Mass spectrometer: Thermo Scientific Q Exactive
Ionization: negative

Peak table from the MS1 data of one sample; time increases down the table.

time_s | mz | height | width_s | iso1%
64 | 97.041 | 6.2e4 | 17 | -
67 | 95.010 | 8.1e4 | 9 | -
67 | 94.951 | 7.9e4 | 18 | -
67 | 130.135 | 7.1e4 | 8 | -
67 | 112.090 | 5.8e4 | 13 | -
68 | 151.061 | 1.7e5 | 40 | -
72 | 136.016 | 6.0e4 | 8 | -
72 | 114.936 | 6.0e4 | 7 | -
75 | 117.004 | 5.2e4 | 10 | -
75 | 121.072 | 5.5e4 | 16 | -
76 | 116.035 | 7.8e4 | 5 | -
77 | 120.987 | 4.9e4 | 9 | -
78 | 95.010 | 7.0e4 | 2 | -
79 | 120.987 | 5.7e4 | 27 | -
80 | 179.038 | 3.4e5 | 69 | -
81 | 116.035 | 7.8e4 | 45 | -
81 | 114.936 | 7.0e4 | 8 | -
82 | 165.078 | 5.7e4 | 15 | -
82 | 117.004 | 5.1e4 | 3 | -
82 | 91.030 | 4.1e4 | 3 | -
84 | 121.072 | 5.5e4 | 12 | -
84 | 130.135 | 5.2e4 | 16 | -
84 | 272.883 | 4.1e4 | 76 | -
87 | 114.936 | 6.3e4 | 15 | -
94 | 117.004 | 5.2e4 | 32 | -
97 | 91.030 | 3.8e4 | 5 | -
97 | 121.072 | 5.3e4 | 23 | -
97 | 130.135 | 4.3e4 | 22 | -
101 | 145.051 | 4.8e4 | 8 | -
102 | 91.030 | 3.9e4 | 6 | -
106 | 118.918 | 4.2e4 | 38 | -
110 | 145.050 | 4.7e4 | 44 | -
110 | 91.030 | 4.3e4 | 8 | -
112 | 433.141 | 9.5e4 | 9 | -
113 | 489.277 | 1.9e5 | 9 | 29
114 | 121.072 | 4.1e4 | 3 | -
115 | 239.997 | 4.7e4 | 10 | -
115 | 473.282 | 1.5e5 | 9 | 29
115 | 217.976 | 8.6e4 | 9 | -
116 | 98.956 | 4.9e4 | 10 | -
